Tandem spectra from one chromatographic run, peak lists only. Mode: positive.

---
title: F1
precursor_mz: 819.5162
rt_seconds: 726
MZ: [184.074, 195.003, 819.512, 626.526, 339.291, 627.522, 760.590, 185.074, 817.495, 146.982, 363.290, 816.598, 340.289, 628.538]
RelativeIntensity: [100, 71, 64, 43, 36, 23, 16, 15, 15, 13, 13, 13, 12, 11]

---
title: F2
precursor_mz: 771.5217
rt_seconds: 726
MZ: [184.074, 769.497, 195.003, 760.592, 146.981, 629.551, 761.585, 185.077, 768.589, 771.519, 630.557, 756.552, 599.496, 700.484]
RelativeIntensity: [100, 24, 19, 16, 12, 10, 9, 8, 8, 5, 5, 5, 4, 4]

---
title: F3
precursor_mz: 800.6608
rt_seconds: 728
MZ: [184.073, 800.657, 146.982, 185.077, 798.639, 797.630, 756.553, 796.625, 619.472, 786.605]
RelativeIntensity: [100, 12, 7, 6, 6, 5, 5, 5, 4, 4]

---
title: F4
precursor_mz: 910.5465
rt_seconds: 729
MZ: [283.018, 910.548, 628.534, 341.303, 629.539, 284.021, 627.534, 649.530, 650.514, 342.303, 776.517, 285.018, 630.547, 184.074]
RelativeIntensity: [100, 33, 21, 18, 18, 12, 9, 9, 9, 8, 6, 6, 6, 5]

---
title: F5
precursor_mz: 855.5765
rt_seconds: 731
MZ: [577.520, 578.523, 184.073, 283.019, 146.982, 852.546, 783.576, 579.527, 851.569, 853.559, 239.238, 675.520, 782.557, 313.278]
RelativeIntensity: [100, 62, 32, 15, 13, 12, 12, 12, 9, 9, 8, 8, 7, 7]

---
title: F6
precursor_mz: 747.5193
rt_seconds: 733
MZ: [184.074, 575.507, 747.521, 124.999, 576.508, 745.598, 146.983, 744.576, 185.076, 726.500, 339.296]
RelativeIntensity: [100, 26, 8, 6, 6, 5, 5, 5, 5, 4, 4]

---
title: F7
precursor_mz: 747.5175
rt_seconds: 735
MZ: [184.073, 575.502, 185.077, 744.562, 745.589, 744.499, 727.507, 146.982, 265.244, 576.509, 237.225, 743.518, 186.079, 726.504]
RelativeIntensity: [100, 14, 11, 10, 9, 7, 7, 7, 6, 6, 6, 6, 6, 6]

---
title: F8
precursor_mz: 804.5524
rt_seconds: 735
MZ: [184.073, 804.557, 146.982, 603.537, 800.656, 625.516, 802.578, 185.075, 801.694, 208.004, 802.527, 761.583, 802.670, 135.113]
RelativeIntensity: [100, 17, 14, 10, 10, 9, 8, 7, 7, 6, 6, 6, 6, 6]

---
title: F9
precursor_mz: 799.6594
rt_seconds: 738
MZ: [184.073, 797.520, 185.074, 195.001, 799.654, 796.618, 796.521, 797.617, 795.507, 146.982, 125.002, 782.555]
RelativeIntensity: [100, 14, 14, 12, 12, 11, 10, 9, 7, 7, 6, 5]

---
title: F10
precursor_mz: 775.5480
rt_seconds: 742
MZ: [184.074, 339.289, 772.553, 772.601, 340.295, 773.536, 760.591, 761.588, 185.075, 771.514, 601.520, 773.629]
RelativeIntensity: [100, 23, 11, 9, 9, 7, 6, 6, 6, 5, 5, 4]

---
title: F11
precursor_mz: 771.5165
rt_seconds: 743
MZ: [184.074, 771.515, 339.290, 146.981, 313.272, 760.578, 195.002, 433.230, 769.496, 185.077, 340.291, 459.245, 314.278, 125.000]
RelativeIntensity: [100, 21, 16, 13, 11, 10, 9, 9, 8, 7, 7, 7, 6, 6]

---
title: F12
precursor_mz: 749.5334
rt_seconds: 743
MZ: [184.073, 339.289, 313.274, 314.276, 340.291, 146.981, 746.513, 746.569, 747.598, 577.521, 563.502, 98.112, 707.481, 185.074]
RelativeIntensity: [100, 75, 50, 20, 18, 11, 10, 10, 10, 9, 9, 8, 8, 8]

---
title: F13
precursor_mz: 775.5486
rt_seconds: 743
MZ: [184.074, 339.289, 773.561, 772.611, 772.530, 771.517, 185.075, 773.634, 124.999, 601.523, 773.507, 760.584, 433.235, 761.581]
RelativeIntensity: [100, 31, 12, 11, 9, 9, 8, 7, 7, 6, 5, 5, 5, 4]

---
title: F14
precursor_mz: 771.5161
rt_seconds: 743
MZ: [184.073, 771.518, 339.288, 433.232, 459.249, 185.076, 760.590, 146.983, 340.292, 195.000, 313.275, 769.504, 314.278, 768.586]
RelativeIntensity: [100, 31, 29, 17, 14, 14, 13, 13, 13, 12, 10, 10, 8, 8]

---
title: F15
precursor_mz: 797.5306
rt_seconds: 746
MZ: [184.075, 339.290, 459.248, 797.530, 340.292, 195.005, 146.981, 460.251, 794.608, 341.296, 782.565, 795.520, 441.236, 185.076]
RelativeIntensity: [100, 54, 52, 48, 35, 15, 15, 13, 12, 10, 9, 9, 7, 7]

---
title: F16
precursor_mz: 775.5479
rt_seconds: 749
MZ: [339.289, 184.073, 340.291, 772.520, 589.517, 739.524, 771.504, 740.529, 773.629, 341.300, 772.616, 760.589, 185.075, 590.518]
RelativeIntensity: [100, 82, 26, 15, 14, 12, 10, 10, 9, 9, 8, 7, 7, 7]

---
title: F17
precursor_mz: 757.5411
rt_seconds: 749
MZ: [184.074]
RelativeIntensity: [100]

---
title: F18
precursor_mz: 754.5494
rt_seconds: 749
MZ: [184.074, 754.541, 752.520, 563.504, 146.982, 564.505, 339.287, 613.552, 551.496, 149.131, 124.999, 614.563, 340.293, 552.503]
RelativeIntensity: [100, 34, 32, 28, 20, 17, 15, 11, 7, 7, 6, 6, 6, 5]

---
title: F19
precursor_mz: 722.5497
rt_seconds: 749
MZ: [722.554, 184.073, 146.982, 720.567, 585.477, 719.574, 279.255, 313.273, 361.273, 537.485, 521.440]
RelativeIntensity: [100, 12, 10, 6, 6, 5, 4, 4, 4, 3, 3]

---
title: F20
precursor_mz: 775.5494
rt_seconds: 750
MZ: [339.290, 184.073, 340.290, 739.535, 772.522, 589.518, 125.000, 772.611, 740.524, 773.630, 773.533, 772.627, 771.513, 337.275]
RelativeIntensity: [100, 94, 19, 15, 13, 13, 10, 9, 9, 8, 8, 7, 7, 6]

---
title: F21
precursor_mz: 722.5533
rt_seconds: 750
MZ: [722.553, 184.074, 362.272, 124.997, 146.982, 720.571, 685.431, 720.534]
RelativeIntensity: [100, 24, 7, 7, 6, 5, 4, 4]

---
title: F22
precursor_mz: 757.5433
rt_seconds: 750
MZ: [184.075]
RelativeIntensity: [100]

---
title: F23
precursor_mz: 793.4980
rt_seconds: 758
MZ: [184.074, 339.289, 793.495, 198.974, 341.305, 340.292, 337.273, 605.551, 185.076, 603.531, 739.524, 342.319, 606.562, 757.536]
RelativeIntensity: [100, 87, 80, 51, 22, 20, 19, 18, 16, 15, 14, 12, 12, 10]

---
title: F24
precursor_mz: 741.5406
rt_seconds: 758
MZ: [551.504, 552.506, 239.235, 184.073, 313.272, 553.511, 195.002, 599.504, 95.087]
RelativeIntensity: [100, 46, 12, 12, 10, 8, 8, 5, 4]

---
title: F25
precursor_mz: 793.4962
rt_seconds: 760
MZ: [184.074, 793.499, 198.974, 339.288, 605.549, 603.535, 739.535, 606.548, 340.292, 146.980, 265.252, 341.306, 185.075, 604.534]
RelativeIntensity: [100, 65, 56, 37, 20, 18, 12, 12, 12, 10, 10, 9, 9, 9]

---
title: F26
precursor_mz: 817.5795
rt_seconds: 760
MZ: [184.074, 627.535, 628.540, 341.305, 185.075, 815.700, 629.541, 203.180, 814.691, 361.265, 813.673, 339.290, 195.001, 461.195]
RelativeIntensity: [100, 70, 33, 23, 19, 16, 15, 12, 11, 10, 10, 7, 7, 7]

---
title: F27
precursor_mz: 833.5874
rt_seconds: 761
MZ: [184.074, 830.559, 831.581, 831.700, 829.545, 198.974, 768.476, 208.001, 185.081, 747.488, 146.980, 767.465]
RelativeIntensity: [100, 17, 13, 10, 8, 8, 8, 7, 6, 6, 6, 6]

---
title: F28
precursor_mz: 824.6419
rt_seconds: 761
MZ: [184.073, 821.522, 822.539, 822.623, 124.999, 195.000, 649.543, 185.075, 821.640, 146.981, 198.974, 569.446, 623.502, 820.617]
RelativeIntensity: [100, 24, 20, 10, 9, 9, 9, 8, 8, 7, 7, 6, 5, 5]

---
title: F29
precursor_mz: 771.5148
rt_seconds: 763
MZ: [195.004, 771.513, 578.520, 184.074, 577.517, 579.527, 580.528, 265.248, 768.537, 176.992, 196.006, 185.075, 339.290, 109.101]
RelativeIntensity: [100, 76, 54, 53, 26, 23, 10, 6, 6, 5, 5, 5, 4, 4]

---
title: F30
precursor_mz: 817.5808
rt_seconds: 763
MZ: [184.073, 627.533, 628.539, 341.301, 815.690, 185.075, 342.306, 813.675, 269.224, 198.972, 814.683, 629.537, 146.985, 752.501]
RelativeIntensity: [100, 69, 35, 16, 11, 10, 9, 9, 9, 8, 8, 7, 7, 6]

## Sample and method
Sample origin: Homo sapiens
Acquired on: maXis
Clinical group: cystic fibrosis
Extract: ethyl acetate:methanol:water 2:2:1
Material: lung tissue
Title: Cystic Fibrosis Human lung tissue
